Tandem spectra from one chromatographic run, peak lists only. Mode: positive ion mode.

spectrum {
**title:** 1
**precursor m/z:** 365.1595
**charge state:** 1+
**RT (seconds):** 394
           ProductMz    RelativeIntensity
-----------------------------------------
            157.1013                  269
            159.1173                  179
            171.1170                  263
            185.0963                  255
            185.1325                  217
            187.1117                  200
            199.1116                  317
            203.1067                  199
            213.1275                  291
            217.1224                  230
            227.1070                  372
            231.1011                  200
            231.1370                  236
            241.1226                  355
            243.1375                  181
            245.1170                  292
            245.1538                  186
            255.1010                  188
            255.1375                  230
            259.1329                  373
            269.1174                  269
            273.1126                  225
            273.1484                  280
            287.1273                  470
            287.1634                  185
            301.1431                  382
            301.1796                  234
            305.1383                  375
            315.1218                  270
            319.1536                  354
            329.1375                  217
            329.1743                  271
            333.1347                  256
            347.1488                  443
            347.1860                  328
            365.1586                  999
}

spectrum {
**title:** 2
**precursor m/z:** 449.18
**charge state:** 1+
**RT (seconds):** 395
           ProductMz    RelativeIntensity
-----------------------------------------
            105.0700                   85
            107.0854                   91
            109.0649                  103
            119.0854                  107
            133.1011                  101
            135.0807                   83
            173.0963                   90
            211.1120                   90
            215.1071                   85
            223.1126                   90
            225.1280                   83
            227.1071                   85
            251.1068                   82
            255.1011                   90
            255.1383                   80
            265.1223                  103
            283.1320                   90
            293.1172                   79
            297.1122                  104
            297.1483                   88
            311.1277                  125
            311.1635                  100
            325.1428                  119
            329.1391                   90
            339.1595                  102
            343.1547                  119
            353.1384                   92
            371.1498                  172
            385.1659                   99
            399.1460                  101
            403.1748                  104
            413.2013                  123
            417.1541                  131
            431.1635                  149
            447.3481                  217
            449.1863                  999
}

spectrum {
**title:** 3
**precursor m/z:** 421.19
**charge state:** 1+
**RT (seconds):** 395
           ProductMz    RelativeIntensity
-----------------------------------------
             95.0490                  188
            109.0650                  192
            143.0857                  182
            197.0961                  168
            199.1125                  187
            211.1123                  187
            213.0923                  170
            225.1276                  195
            227.1068                  204
            237.1284                  177
            241.1221                  210
            255.1011                  197
            255.1377                  284
            269.1168                  235
            279.1372                  174
            283.1328                  256
            297.1119                  177
            297.1482                  242
            301.1440                  184
            311.1272                  195
            311.1635                  199
            315.1217                  175
            315.1582                  243
            325.1433                  327
            329.1407                  174
            329.1741                  172
            343.1545                  337
            357.1701                  297
            361.1256                  194
            371.1491                  189
            375.1827                  228
            385.1623                  221
            389.1234                  174
            389.1668                  349
            403.1755                  429
            421.1891                  999
}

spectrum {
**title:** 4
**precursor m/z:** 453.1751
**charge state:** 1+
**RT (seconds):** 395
           ProductMz    RelativeIntensity
-----------------------------------------
             95.0493                  107
            107.0856                  129
            121.0651                  109
            167.0709                  107
            197.0972                  107
            199.1120                  111
            201.0907                  119
            213.0914                  112
            215.1065                  115
            227.1074                  131
            229.1227                  112
            245.1168                  116
            255.1020                  108
            255.1374                  134
            269.1177                  170
            273.1132                  134
            283.1335                  116
            287.1288                  146
            297.1134                  143
            297.1489                  119
            301.1433                  114
            311.1280                  110
            315.1232                  180
            329.1400                  133
            333.1346                  105
            343.1189                  150
            347.1506                  113
            357.1342                  173
            357.1725                  122
            361.1263                  121
            375.1427                  228
            393.1527                  114
            403.1402                  106
            421.1451                  184
            447.3461                  263
            453.1750                  999
}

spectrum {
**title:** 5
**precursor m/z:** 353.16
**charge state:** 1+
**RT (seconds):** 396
           ProductMz    RelativeIntensity
-----------------------------------------
            119.0855                  300
            133.1012                  253
            145.1010                  306
            147.0804                  232
            157.1008                  252
            159.0803                  310
            159.1168                  324
            161.0962                  264
            173.0958                  342
            175.1117                  277
            187.0752                  272
            187.1116                  438
            189.0910                  276
            191.1065                  251
            201.0911                  318
            201.1279                  283
            203.1065                  291
            205.0860                  237
            205.1219                  254
            215.1069                  454
            219.1015                  271
            229.1224                  592
            233.1172                  363
            243.1009                  353
            247.1328                  423
            257.1172                  417
            261.1111                  372
            275.1277                  691
            289.1430                  371
            293.1382                  324
            303.1227                  348
            307.1535                  419
            317.1377                  272
            321.1338                  355
            335.1484                  519
            353.1584                  999
}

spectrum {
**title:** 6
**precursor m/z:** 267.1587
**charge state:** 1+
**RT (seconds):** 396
           ProductMz    RelativeIntensity
-----------------------------------------
             81.0700                   81
             93.0699                  324
             95.0855                  144
             97.1012                   77
             99.0804                  153
            105.0699                   95
            107.0856                  101
            109.0649                  163
            109.1012                  525
            111.0441                  999
            119.0856                  119
            121.1012                  242
            133.1011                  120
            135.1168                  105
            145.1012                  268
            147.0805                  101
            147.1169                  118
            155.1068                   68
            161.0963                   90
            161.1325                  174
            163.1118                  197
            165.0547                  242
            173.0962                  468
            175.0755                   75
            181.1224                  264
            189.0912                   68
            189.1275                  285
            191.1067                  474
            207.1014                   96
            207.1380                  366
            209.1173                  937
            213.1274                   82
            225.0760                   93
            231.1378                   75
            249.1483                  227
            267.1584                  136
}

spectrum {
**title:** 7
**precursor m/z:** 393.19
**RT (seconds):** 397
           ProductMz    RelativeIntensity
-----------------------------------------
            157.1011                  421
            169.1014                  348
            171.1170                  341
            183.1167                  343
            185.0966                  368
            199.1120                  505
            211.1123                  350
            213.1268                  390
            215.1080                  375
            227.1072                  505
            241.1227                  640
            255.1013                  627
            255.1379                  533
            269.1184                  524
            269.1532                  569
            273.1103                  363
            283.1311                  417
            287.1261                  614
            297.1101                  431
            297.1464                  549
            301.1059                  340
            301.1413                  564
            315.1205                  665
            315.1570                  569
            329.1366                  415
            329.1732                  553
            333.1313                  426
            333.1641                  437
            343.1521                  457
            347.1491                  368
            347.1831                  392
            357.1676                  489
            361.1259                  611
            375.1409                  579
            375.1790                  999
            393.1890                  755
}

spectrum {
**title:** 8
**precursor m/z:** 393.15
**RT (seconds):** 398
           ProductMz    RelativeIntensity
-----------------------------------------
            157.1014                  134
            183.1176                  115
            197.1328                  121
            199.1118                  171
            203.1066                  124
            213.0922                  149
            213.1274                  121
            227.1073                  153
            241.1222                  193
            243.1381                  137
            255.1023                  155
            255.1382                  167
            269.1172                  168
            269.1526                  164
            273.1120                  146
            283.1325                  159
            287.1275                  178
            297.1118                  129
            297.1484                  157
            301.1071                  128
            301.1438                  150
            311.1642                  122
            315.1220                  263
            315.1585                  210
            329.1383                  141
            329.1745                  199
            333.1366                  142
            333.1648                  140
            343.1554                  150
            347.1510                  138
            347.1866                  160
            357.1708                  205
            361.1274                  192
            375.1424                  169
            375.1810                  358
            393.1523                  999
}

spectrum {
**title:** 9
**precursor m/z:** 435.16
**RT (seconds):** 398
           ProductMz    RelativeIntensity
-----------------------------------------
            107.0850                   72
            119.0854                   76
            147.0799                   70
            183.1166                   78
            195.1159                   69
            223.1108                   72
            237.1286                   90
            241.1208                   72
            251.1420                   72
            255.1009                   69
            255.1373                   93
            265.1198                   84
            269.1154                   95
            269.1514                   78
            279.1359                   83
            283.1310                   95
            297.1103                  103
            297.1463                  104
            311.1253                  101
            311.1618                  111
            325.1411                   78
            329.1365                   82
            339.1214                   85
            339.1576                  120
            343.1529                   86
            343.1897                   69
            353.1748                   75
            357.1366                  108
            357.1656                   98
            371.1876                  115
            389.1533                   81
            399.1805                   92
            403.1319                  102
            417.1410                   98
            417.1971                  124
            435.1599                  999
}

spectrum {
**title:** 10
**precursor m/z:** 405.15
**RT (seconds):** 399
           ProductMz    RelativeIntensity
-----------------------------------------
            109.0648                   62
            119.0857                   65
            135.0805                   62
            169.1015                   71
            171.1170                   60
            173.0962                   65
            197.0965                   64
            197.1329                   62
            199.1120                   72
            209.1326                   61
            211.1124                   73
            215.1063                   70
            253.1220                  101
            267.1378                   93
            281.1167                   66
            281.1535                   98
            285.1121                   63
            299.1279                   93
            299.1635                   78
            309.1481                   72
            313.1440                   65
            323.1641                   61
            327.1222                   95
            327.1595                  102
            341.1379                   63
            341.1748                  108
            345.1719                   73
            355.1564                   67
            359.1486                   60
            359.1877                   96
            369.1697                   95
            373.1257                   87
            373.1696                   80
            387.1362                  108
            387.1855                  159
            405.1531                  999
}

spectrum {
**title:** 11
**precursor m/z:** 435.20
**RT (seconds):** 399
           ProductMz    RelativeIntensity
-----------------------------------------
            105.0698                  633
            109.0645                  551
            131.0850                  585
            135.0805                  625
            145.1014                  647
            159.0807                  625
            171.1161                  589
            173.0959                  677
            199.1106                  589
            211.1109                  573
            213.1263                  590
            225.1276                  609
            227.1077                  619
            269.1153                  663
            269.1531                  615
            271.1311                  593
            283.1310                  719
            297.1100                  763
            297.1469                  733
            311.1248                  909
            311.1618                  835
            315.1206                  623
            325.1414                  782
            329.1357                  657
            339.1570                  800
            353.1729                  593
            357.1335                  942
            357.1696                  899
            371.1866                  610
            375.1413                  755
            385.1715                  631
            389.1575                  675
            399.1824                  829
            403.1332                  999
            417.1415                  738
            417.1897                  870
}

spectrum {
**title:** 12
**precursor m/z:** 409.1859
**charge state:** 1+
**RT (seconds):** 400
           ProductMz    RelativeIntensity
-----------------------------------------
            119.0857                  526
            171.1165                  555
            173.0962                  523
            187.1116                  620
            189.0910                  503
            197.0961                  649
            199.1123                  503
            211.1121                  670
            215.1066                  623
            225.1279                  533
            227.1075                  527
            229.1221                  687
            243.1019                  541
            243.1380                  533
            253.1239                  521
            257.1161                  608
            257.1537                  503
            267.1379                  591
            271.1003                  605
            271.1328                  851
            285.1123                  494
            285.1481                  861
            289.1072                  484
            299.1272                  738
            313.1429                  999
            317.1390                  745
            331.1173                  663
            331.1547                  843
            341.1391                  490
            345.1699                  607
            349.1261                  487
            359.1498                  787
            373.1653                  514
            377.1197                  712
            377.1655                  539
            391.1765                  983
}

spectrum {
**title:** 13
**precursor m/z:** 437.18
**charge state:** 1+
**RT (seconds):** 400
           ProductMz    RelativeIntensity
-----------------------------------------
             93.0700                  466
            109.0650                  447
            135.0804                  469
            175.0752                  453
            183.1165                  446
            187.1109                  512
            189.0914                  468
            197.0964                  471
            201.0907                  494
            211.1135                  453
            213.0911                  468
            215.1070                  512
            227.1072                  528
            229.1223                  571
            231.1018                  450
            239.1080                  526
            241.1238                  471
            253.1226                  606
            257.1171                  668
            271.1328                  631
            281.1170                  595
            285.1124                  579
            295.1322                  452
            299.1276                  739
            313.1430                  816
            317.1377                  604
            327.1226                  699
            331.1547                  584
            341.1389                  873
            345.1326                  502
            359.1491                  854
            377.1636                  608
            387.1436                  658
            401.1551                  511
            405.1566                  702
            419.1644                  999
}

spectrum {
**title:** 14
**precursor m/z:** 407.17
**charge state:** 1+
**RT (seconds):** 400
           ProductMz    RelativeIntensity
-----------------------------------------
            107.0856                  123
            109.0650                  104
            119.0856                  121
            157.1015                  143
            161.0970                  119
            185.0963                  118
            187.1128                  103
            189.0917                  110
            213.1275                  123
            223.1125                  135
            227.1075                  146
            229.1231                  103
            241.1224                  174
            243.1381                  119
            255.1382                  158
            269.1174                  183
            269.1508                  107
            283.1328                  217
            287.1281                  144
            297.1170                  117
            297.1486                  118
            301.1432                  212
            311.1274                  187
            311.1639                  104
            315.1286                  123
            315.1559                  126
            329.1386                  232
            343.1542                  147
            347.1493                  192
            357.1346                  158
            361.1650                  110
            371.1451                  126
            375.1432                  216
            389.1568                  192
            389.2009                  122
            407.1692                  999
}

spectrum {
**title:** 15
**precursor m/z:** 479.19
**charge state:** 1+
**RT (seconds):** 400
           ProductMz    RelativeIntensity
-----------------------------------------
             83.0493                   83
             93.0700                   92
             95.0492                  101
            119.0859                  102
            123.0805                   84
            133.1014                   90
            135.0808                   90
            157.1012                  118
            159.0806                  112
            167.0704                   85
            185.1303                   90
            191.1070                   97
            201.0912                   86
            203.1063                   98
            211.1119                   94
            223.1114                   98
            253.1225                  100
            267.1382                  102
            269.1174                   87
            281.1171                   98
            295.1329                  117
            297.1477                   90
            323.1273                  132
            327.1235                   87
            327.1594                  108
            337.1424                  106
            341.1393                  130
            355.1546                  120
            383.1873                   98
            397.1637                   87
            401.1593                  102
            415.1766                  141
            447.1689                  211
            447.3453                  159
            461.1754                  140
            479.1940                  999
}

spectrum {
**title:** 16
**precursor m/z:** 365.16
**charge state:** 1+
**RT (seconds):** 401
           ProductMz    RelativeIntensity
-----------------------------------------
            107.0855                  137
            109.0649                  141
            145.1013                  139
            157.1010                  184
            159.1167                  138
            171.1168                  200
            173.0957                  168
            185.0961                  150
            185.1327                  164
            187.1118                  151
            199.1116                  259
            213.0913                  170
            213.1270                  193
            217.1217                  160
            227.1069                  223
            241.1227                  257
            243.1379                  143
            245.1170                  216
            255.1015                  144
            255.1380                  155
            259.1324                  286
            269.1169                  192
            273.1127                  205
            273.1486                  182
            287.1279                  362
            301.1429                  256
            301.1789                  169
            305.1382                  248
            315.1227                  141
            319.1537                  272
            329.1438                  154
            329.1716                  166
            333.1337                  245
            347.1489                  319
            347.1864                  272
            365.1586                  999
}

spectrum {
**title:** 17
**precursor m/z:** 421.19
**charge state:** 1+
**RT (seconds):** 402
           ProductMz    RelativeIntensity
-----------------------------------------
            109.0647                  194
            143.0859                  167
            157.1019                  158
            183.1168                  179
            187.1118                  163
            199.1118                  161
            209.1317                  159
            211.1119                  194
            227.1075                  201
            229.1211                  158
            241.1229                  243
            251.1446                  158
            255.1389                  217
            265.1246                  166
            269.1173                  251
            269.1508                  168
            283.1328                  312
            297.1480                  288
            301.1065                  167
            301.1431                  185
            311.1271                  220
            311.1636                  186
            315.1582                  179
            325.1436                  260
            329.1382                  217
            343.1178                  163
            343.1548                  359
            357.1709                  302
            361.1255                  174
            371.1499                  208
            375.1821                  196
            385.1617                  232
            389.1163                  199
            389.1631                  227
            403.1747                  444
            421.1884                  999
}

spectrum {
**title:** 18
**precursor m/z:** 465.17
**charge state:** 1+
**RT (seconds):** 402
           ProductMz    RelativeIntensity
-----------------------------------------
             93.0698                   80
             95.0492                   90
            105.0699                   84
            107.0854                   81
            109.0647                   84
            111.0442                   75
            119.0853                   77
            133.1010                   97
            157.1007                  101
            197.1322                   89
            213.0911                   76
            213.1274                   78
            227.1069                   75
            239.1065                   81
            241.1220                   84
            253.1228                  116
            271.1326                   81
            281.1166                   92
            295.1321                   78
            309.1115                   87
            313.1432                   93
            323.1636                   77
            327.1594                   75
            341.1383                   82
            345.1338                   86
            355.1179                  100
            369.1327                   82
            369.1739                  112
            387.1404                  120
            405.1549                   86
            433.1468                  129
            447.1594                   81
            447.2032                   91
            447.2852                  204
            447.3472                  182
            465.1732                  999
}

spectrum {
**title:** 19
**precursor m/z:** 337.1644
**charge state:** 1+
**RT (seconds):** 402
           ProductMz    RelativeIntensity
-----------------------------------------
            107.0856                  216
            119.0854                  215
            133.1012                  228
            145.1010                  264
            157.1011                  316
            159.0804                  225
            159.1170                  266
            161.0963                  242
            171.1165                  309
            173.0959                  310
            185.0961                  300
            187.1118                  249
            189.0914                  277
            189.1278                  214
            199.1119                  356
            203.1067                  374
            213.1272                  289
            217.0865                  251
            217.1222                  425
            231.1019                  295
            231.1380                  469
            241.1226                  286
            245.0795                  222
            245.1174                  265
            245.1536                  315
            259.0960                  273
            259.1328                  594
            273.1483                  522
            277.1088                  244
            277.1421                  331
            291.1219                  224
            291.1586                  467
            301.1428                  383
            305.1384                  291
            319.1540                  727
            337.1639                  999
}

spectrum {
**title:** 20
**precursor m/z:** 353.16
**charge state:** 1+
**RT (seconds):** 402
           ProductMz    RelativeIntensity
-----------------------------------------
            107.0857                  161
            119.0854                  168
            123.0804                  169
            135.0803                  178
            145.1012                  208
            159.0806                  177
            159.1169                  167
            163.0753                  155
            173.0961                  252
            177.0907                  186
            187.0754                  155
            187.1118                  252
            201.0909                  207
            201.1275                  181
            205.1226                  200
            215.1070                  356
            217.1221                  155
            219.1012                  219
            229.1229                  286
            233.1170                  290
            243.1017                  268
            243.1376                  191
            247.1330                  308
            257.1167                  257
            261.1115                  235
            261.1492                  165
            275.1278                  457
            289.1434                  248
            293.1382                  269
            303.1223                  253
            307.1532                  235
            317.1378                  179
            317.1745                  168
            321.1334                  241
            335.1489                  320
            353.1578                  999
}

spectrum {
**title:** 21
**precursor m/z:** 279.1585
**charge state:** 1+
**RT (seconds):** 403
           ProductMz    RelativeIntensity
-----------------------------------------
             81.0700                   72
            105.0700                   70
            107.0855                   94
            109.0649                   66
            113.0234                   63
            119.0856                   68
            131.0856                   65
            133.1009                   63
            135.0552                   66
            135.0804                  214
            145.1012                   89
            149.0962                   69
            159.0805                   94
            159.1170                  102
            161.0966                   63
            163.0754                  134
            173.0960                   98
            173.1327                  131
            177.0908                   84
            187.1116                   98
            191.0703                   75
            191.1425                   64
            195.1016                  161
            201.1274                  125
            205.1224                  113
            215.0340                   79
            219.0767                   71
            219.1018                  109
            219.1381                  394
            223.0174                   79
            229.1226                   79
            233.1165                   71
            247.1328                  999
            261.1483                  130
            261.2402                   78
            279.1579                  676
}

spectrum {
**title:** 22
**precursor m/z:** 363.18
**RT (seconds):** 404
           ProductMz    RelativeIntensity
-----------------------------------------
            145.1012                  251
            157.1012                  248
            171.1166                  240
            173.0961                  225
            187.1115                  234
            197.0957                  279
            197.1325                  266
            199.1120                  230
            201.0906                  223
            211.1121                  348
            211.1481                  214
            215.1067                  259
            225.0928                  213
            225.1280                  282
            229.1223                  311
            239.1069                  238
            239.1432                  277
            243.1011                  317
            243.1376                  328
            257.1170                  353
            257.1530                  374
            267.1374                  215
            271.1344                  319
            271.1671                  259
            285.1122                  300
            285.1479                  523
            299.1638                  487
            303.1227                  324
            303.1588                  466
            317.1377                  277
            317.1746                  440
            327.1592                  379
            331.1189                  219
            345.1324                  307
            345.1702                  999
            363.1812                  962
}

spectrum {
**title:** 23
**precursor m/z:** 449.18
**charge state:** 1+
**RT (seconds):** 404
           ProductMz    RelativeIntensity
-----------------------------------------
            105.0701                   74
            107.0856                   84
            123.0804                   77
            135.0803                   76
            147.0801                   65
            157.1012                   74
            161.0965                   85
            173.0964                   79
            175.0759                   66
            213.0909                   69
            215.1066                   67
            237.1275                   71
            239.1064                   64
            241.1228                   70
            255.1377                   80
            265.1217                   78
            269.1165                   71
            283.1328                   85
            297.1483                   78
            311.1273                   84
            325.1424                  115
            339.1221                   72
            339.1601                   69
            343.1532                   72
            353.1396                   77
            363.1808                   74
            371.1476                  130
            371.1866                   68
            385.1600                   81
            389.1591                   70
            403.1714                   80
            417.1554                  107
            431.1606                  122
            431.2135                   67
            447.3471                  121
            449.1848                  999
}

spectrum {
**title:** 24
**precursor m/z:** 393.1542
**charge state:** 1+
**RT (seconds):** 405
           ProductMz    RelativeIntensity
-----------------------------------------
            107.0855                  107
            157.1011                  147
            161.0959                  109
            171.1166                  120
            173.0961                  100
            185.0961                  112
            185.1322                  104
            199.1118                  125
            213.0915                  119
            213.1269                  103
            227.1076                  175
            229.1222                  111
            241.1225                  187
            245.1164                  113
            255.1012                  135
            255.1380                  132
            269.1173                  138
            269.1519                  154
            273.1123                  132
            283.1326                  110
            287.1272                  164
            297.1477                  159
            301.1070                  110
            301.1430                  141
            315.1215                  175
            315.1586                  171
            329.1378                  120
            329.1744                  156
            333.1332                  122
            343.1555                  128
            347.1487                  128
            357.1700                  138
            361.1281                  173
            375.1388                  120
            375.1823                  209
            393.1532                  999
}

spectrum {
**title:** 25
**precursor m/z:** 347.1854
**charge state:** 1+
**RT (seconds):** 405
           ProductMz    RelativeIntensity
-----------------------------------------
            107.0854                  207
            119.0854                  210
            133.1011                  194
            135.0805                  202
            145.1010                  218
            157.1013                  221
            159.0807                  176
            161.0958                  171
            171.1166                  251
            173.0963                  184
            173.1328                  237
            183.1169                  198
            185.0963                  195
            185.1326                  213
            187.1120                  214
            199.1117                  294
            201.1273                  282
            213.1279                  209
            227.1063                  277
            229.1224                  216
            241.1220                  338
            241.1585                  260
            255.1393                  204
            269.1176                  264
            269.1533                  367
            283.1330                  232
            283.1690                  414
            287.1278                  331
            287.1640                  261
            301.1431                  395
            301.1794                  301
            311.1635                  409
            315.1243                  171
            329.1383                  352
            329.1744                  558
            347.1858                  999
}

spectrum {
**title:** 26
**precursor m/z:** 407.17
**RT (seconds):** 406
           ProductMz    RelativeIntensity
-----------------------------------------
            105.0699                   99
            171.1172                  125
            173.0965                  107
            185.0960                  105
            199.1116                  113
            201.0911                  101
            223.1131                  108
            225.1272                  110
            227.1066                  146
            241.1224                  199
            251.1070                  101
            255.1030                  113
            255.1376                  161
            269.1169                  164
            269.1520                  115
            283.1327                  199
            287.1280                  147
            297.1121                  146
            297.1485                  119
            301.1434                  194
            311.1272                  189
            311.1642                  114
            315.1225                  133
            315.1590                  150
            329.1385                  273
            343.1537                  174
            343.1910                  136
            347.1493                  131
            357.1326                  115
            361.1658                  171
            362.1693                  144
            371.1891                  109
            375.1415                  215
            389.1560                  239
            389.2049                  126
            407.1691                  999
}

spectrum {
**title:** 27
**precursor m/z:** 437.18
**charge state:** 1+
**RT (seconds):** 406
           ProductMz    RelativeIntensity
-----------------------------------------
            109.0647                  468
            157.1010                  486
            159.0806                  466
            161.0965                  443
            169.1008                  453
            171.1161                  461
            173.0959                  688
            211.1124                  464
            215.1068                  469
            229.1223                  493
            239.1080                  507
            253.1235                  766
            255.1016                  433
            255.1384                  507
            257.1175                  513
            267.1379                  548
            271.0976                  517
            271.1331                  563
            281.1165                  625
            285.1120                  525
            285.1477                  637
            299.1275                  876
            313.1424                  708
            317.1378                  452
            327.1221                  671
            327.1598                  471
            341.1388                  800
            345.1335                  629
            345.1716                  429
            359.1491                  999
            373.1669                  592
            387.1442                  578
            391.1767                  524
            401.1526                  507
            405.1546                  952
            419.1654                  905
}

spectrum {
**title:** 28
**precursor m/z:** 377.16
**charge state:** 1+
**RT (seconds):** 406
           ProductMz    RelativeIntensity
-----------------------------------------
            107.0853                  104
            157.1012                  100
            169.1008                   97
            171.1170                  103
            183.1163                  107
            185.0957                  114
            199.1116                  105
            201.0909                   97
            211.1123                  148
            215.1072                  117
            225.1279                  145
            229.1220                  143
            239.1074                  113
            239.1435                  113
            243.1377                  121
            253.1223                  157
            255.1380                   97
            257.1161                  164
            257.1519                  113
            271.1329                  179
            281.1174                  122
            285.1489                  144
            295.1057                  113
            299.1275                  216
            299.1637                  110
            313.1435                  153
            313.1797                  141
            317.1390                  210
            327.1621                   97
            331.1541                  210
            331.1906                  118
            341.1750                  116
            345.1368                  171
            359.1479                  173
            359.1889                  164
            377.1582                  999
}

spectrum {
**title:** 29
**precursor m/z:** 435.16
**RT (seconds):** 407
           ProductMz    RelativeIntensity
-----------------------------------------
            105.0698                   69
            109.0650                   76
            119.0853                   68
            143.0857                   61
            157.1013                   61
            159.0807                   69
            173.0962                   67
            183.1171                   63
            211.1120                   57
            215.1071                   58
            223.1118                   59
            227.1066                   61
            237.1273                   63
            241.1231                   85
            267.1377                   62
            269.1175                   94
            269.1533                   60
            283.1326                   66
            297.1479                   78
            311.1277                   81
            311.1641                   58
            315.1593                   57
            325.1484                   65
            329.1386                   67
            339.1594                   99
            343.1182                   58
            343.1552                   63
            357.1347                   97
            357.1703                  101
            371.1881                   74
            385.1663                   62
            399.1818                   79
            403.1328                  112
            417.1526                   98
            417.2005                  110
            435.1581                  999
}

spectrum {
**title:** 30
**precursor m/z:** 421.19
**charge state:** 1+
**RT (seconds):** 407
           ProductMz    RelativeIntensity
-----------------------------------------
            109.0652                  159
            119.0855                  196
            145.1012                  155
            157.1015                  158
            171.1168                  153
            173.0960                  161
            177.0913                  160
            203.1061                  154
            209.1327                  168
            211.1124                  188
            215.1074                  162
            223.1129                  167
            227.1074                  198
            237.1284                  155
            241.1228                  238
            255.1007                  160
            255.1382                  183
            265.1211                  186
            269.1174                  217
            269.1514                  178
            283.1326                  232
            297.1479                  313
            301.1439                  195
            311.1270                  209
            315.1225                  175
            315.1587                  237
            325.1434                  257
            329.1387                  228
            343.1542                  337
            357.1723                  262
            371.1494                  207
            375.1812                  206
            385.1631                  176
            389.1641                  250
            403.1750                  306
            421.1885                  999
}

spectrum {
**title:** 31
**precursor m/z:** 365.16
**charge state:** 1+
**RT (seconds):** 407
           ProductMz    RelativeIntensity
-----------------------------------------
            145.1014                  156
            157.1013                  200
            159.1170                  168
            171.1167                  162
            173.0962                  166
            185.0961                  161
            185.1329                  150
            187.1118                  150
            199.1120                  269
            203.1066                  147
            213.0915                  181
            213.1277                  182
            217.1226                  190
            227.1061                  282
            229.1218                  149
            231.1375                  221
            241.1223                  290
            245.1166                  253
            245.1532                  158
            255.1384                  175
            259.1330                  302
            269.1183                  189
            273.1129                  218
            273.1486                  213
            287.1275                  442
            287.1634                  181
            301.1430                  249
            301.1796                  202
            305.1380                  318
            315.1227                  174
            319.1536                  303
            329.1748                  197
            333.1335                  252
            347.1488                  340
            347.1863                  244
            365.1588                  999
}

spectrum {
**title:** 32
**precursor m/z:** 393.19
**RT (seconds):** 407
           ProductMz    RelativeIntensity
-----------------------------------------
            157.1009                  492
            171.1168                  499
            173.0962                  439
            187.1115                  406
            199.1113                  462
            211.1122                  576
            213.0911                  499
            213.1278                  422
            215.1063                  463
            227.1073                  577
            241.1222                  606
            245.1161                  429
            255.1021                  561
            255.1380                  771
            269.1169                  527
            269.1535                  538
            273.1122                  570
            283.1325                  522
            287.1279                  705
            297.1481                  739
            301.1065                  458
            301.1438                  692
            315.1221                  805
            315.1590                  814
            329.1748                  696
            333.1325                  524
            343.1173                  433
            343.1527                  483
            347.1490                  435
            347.1851                  435
            357.1702                  605
            361.1256                  754
            361.1671                  414
            375.1377                  675
            375.1837                  781
            393.1905                  999
}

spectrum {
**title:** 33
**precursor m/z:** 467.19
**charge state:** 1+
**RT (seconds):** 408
           ProductMz    RelativeIntensity
-----------------------------------------
            107.0856                  512
            109.0649                  517
            119.0855                  427
            123.0804                  432
            135.0805                  433
            157.1014                  430
            163.0753                  413
            173.0958                  412
            175.0754                  424
            215.1068                  421
            227.1076                  501
            241.1225                  519
            243.1019                  413
            255.1009                  492
            255.1382                  402
            269.1165                  513
            283.0960                  439
            283.1328                  674
            297.1123                  470
            297.1485                  389
            311.1272                  724
            315.1230                  510
            325.1441                  388
            329.1387                  694
            343.1547                  507
            353.1395                  417
            357.1319                  536
            371.1477                  546
            375.1443                  506
            389.1624                  571
            399.1458                  433
            403.1754                  413
            417.1534                  667
            435.1681                  539
            447.3471                  999
            449.1826                  633
}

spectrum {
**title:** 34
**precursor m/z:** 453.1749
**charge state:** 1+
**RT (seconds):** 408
           ProductMz    RelativeIntensity
-----------------------------------------
             95.0490                   97
            109.0648                  116
            135.0803                   93
            157.1013                  108
            163.0753                   97
            173.0957                  108
            199.1113                   99
            215.1068                  113
            227.1062                  119
            241.1227                  130
            243.1017                   93
            255.1015                  124
            269.1169                  130
            283.0964                   98
            283.1330                  116
            287.1271                  109
            297.1118                  160
            301.1066                   96
            311.1266                   94
            315.1218                  193
            325.1062                  110
            325.1440                   98
            329.1381                  145
            329.1741                  103
            343.1182                  119
            357.1330                   91
            357.1709                  163
            361.1270                  144
            375.1396                  146
            375.1819                   93
            403.1316                  102
            417.1911                   97
            421.1453                  146
            435.1622                   91
            447.3479                  216
            453.1736                  999
}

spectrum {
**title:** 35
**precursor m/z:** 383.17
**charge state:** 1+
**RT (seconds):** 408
           ProductMz    RelativeIntensity
-----------------------------------------
            107.0856                  413
            133.1010                  393
            157.1009                  398
            159.0806                  394
            159.1168                  426
            161.0965                  425
            171.1162                  372
            173.0953                  442
            185.0961                  422
            187.1115                  422
            189.0910                  529
            191.1070                  399
            199.1111                  422
            203.1065                  511
            213.0908                  481
            217.0866                  392
            217.1217                  675
            227.1067                  550
            231.1016                  597
            231.1383                  462
            241.1226                  437
            245.1169                  999
            259.0964                  441
            259.1324                  702
            273.1121                  676
            277.1433                  455
            287.1276                  804
            291.1227                  560
            305.1379                  954
            315.1223                  383
            319.1537                  479
            323.1485                  527
            333.1332                  716
            351.1444                  485
            365.1568                  550
            383.1718                  997
}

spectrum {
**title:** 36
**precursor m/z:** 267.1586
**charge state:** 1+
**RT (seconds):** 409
           ProductMz    RelativeIntensity
-----------------------------------------
             81.0700                   44
            107.0855                   37
            119.0855                   53
            123.0804                   66
            133.1011                   41
            135.1166                   32
            147.0800                   42
            151.0754                  999
            161.0961                   36
            163.0755                   36
            165.0910                   42
            171.1166                   39
            175.0753                   36
            175.1118                   34
            181.0859                   73
            183.1016                   34
            189.0916                   31
            189.1274                  344
            193.0859                  518
            207.1009                   63
            207.1377                   76
            211.0965                  310
            231.1380                   53
            235.0950                   31
            235.1322                   88
            249.1483                  486
            267.1585                  756
}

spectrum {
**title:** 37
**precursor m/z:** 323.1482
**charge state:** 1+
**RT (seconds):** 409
           ProductMz    RelativeIntensity
-----------------------------------------
            119.0856                  231
            133.1011                  198
            143.0856                  214
            145.1014                  204
            157.1012                  296
            159.1170                  228
            161.0963                  250
            171.1170                  265
            173.0962                  229
            173.1327                  265
            175.1120                  246
            185.0961                  243
            189.0913                  329
            189.1270                  173
            199.1117                  342
            201.1274                  209
            203.1066                  476
            213.1276                  191
            217.1225                  500
            227.1069                  213
            231.1013                  262
            231.1383                  277
            245.1169                  525
            249.1116                  200
            259.1328                  286
            259.1690                  219
            263.1281                  364
            263.1621                  176
            273.1122                  224
            277.1435                  366
            287.1277                  192
            287.1636                  259
            291.1231                  301
            305.1376                  601
            305.1739                  322
            323.1481                  999
}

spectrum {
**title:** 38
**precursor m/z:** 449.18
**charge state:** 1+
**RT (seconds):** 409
           ProductMz    RelativeIntensity
-----------------------------------------
             93.0699                   64
            105.0700                   64
            107.0854                   87
            109.0648                   81
            133.1012                   71
            135.0806                   70
            173.0963                   69
            175.0755                   67
            185.0968                   74
            227.1072                   77
            237.1279                   64
            241.1231                   62
            265.1238                   97
            279.1376                   82
            283.1332                   71
            293.1174                   73
            297.1119                   64
            297.1476                   75
            307.1308                   63
            311.1272                   96
            311.1639                   68
            325.1438                  120
            329.1378                   96
            339.1244                   65
            343.1550                   82
            371.1466                   89
            385.2016                   66
            389.1592                   83
            399.1455                   71
            403.1766                   84
            413.1495                   77
            413.1995                   61
            417.1537                  111
            431.1634                  146
            447.3452                  130
            449.1851                  999
}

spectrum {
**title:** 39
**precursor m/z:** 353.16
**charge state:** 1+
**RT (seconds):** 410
           ProductMz    RelativeIntensity
-----------------------------------------
             84.0808                  221
            119.0853                  320
            133.1015                  247
            145.1012                  327
            147.0803                  223
            159.1172                  306
            161.0964                  236
            173.0964                  345
            175.1116                  218
            177.0914                  240
            187.1117                  460
            189.0908                  241
            191.1064                  257
            201.0911                  284
            201.1268                  320
            205.1220                  291
            215.1068                  580
            219.1015                  291
            229.1222                  497
            231.1375                  253
            233.1165                  386
            243.1019                  353
            243.1384                  236
            247.1323                  354
            257.1172                  360
            261.1111                  323
            261.1494                  231
            275.1275                  685
            289.1430                  315
            293.1375                  359
            303.1223                  374
            307.1532                  396
            317.1382                  252
            321.1332                  330
            335.1487                  474
            353.1582                  999
}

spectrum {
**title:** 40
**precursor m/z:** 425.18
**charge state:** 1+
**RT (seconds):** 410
           ProductMz    RelativeIntensity
-----------------------------------------
            119.0855                  485
            145.1015                  450
            151.0755                  428
            159.0804                  490
            161.0963                  485
            171.1167                  424
            173.0959                  491
            189.0908                  471
            203.1066                  425
            213.0921                  459
            213.1278                  459
            217.1228                  494
            227.1072                  548
            241.1230                  732
            245.1160                  538
            255.1015                  544
            259.1313                  519
            269.1170                  822
            273.1120                  602
            283.1327                  582
            287.1275                  920
            291.1223                  466
            301.1056                  450
            301.1428                  749
            305.1382                  425
            311.1275                  411
            315.1223                  746
            319.1550                  432
            329.1382                  951
            333.1330                  671
            347.1495                  999
            361.1675                  495
            375.1432                  680
            389.1564                  412
            393.1569                  721
            407.1689                  492
}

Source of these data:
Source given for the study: environmental samples
Mass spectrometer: Q Exactive
This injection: method: C18 reverse phase, positive ESI, Q Exactive; material: seawater dissolved organic matter; latitude and longitude as deposited: 34.85 N, 121.42 W; extract: PPL solid-phase extraction, methanol elution
Data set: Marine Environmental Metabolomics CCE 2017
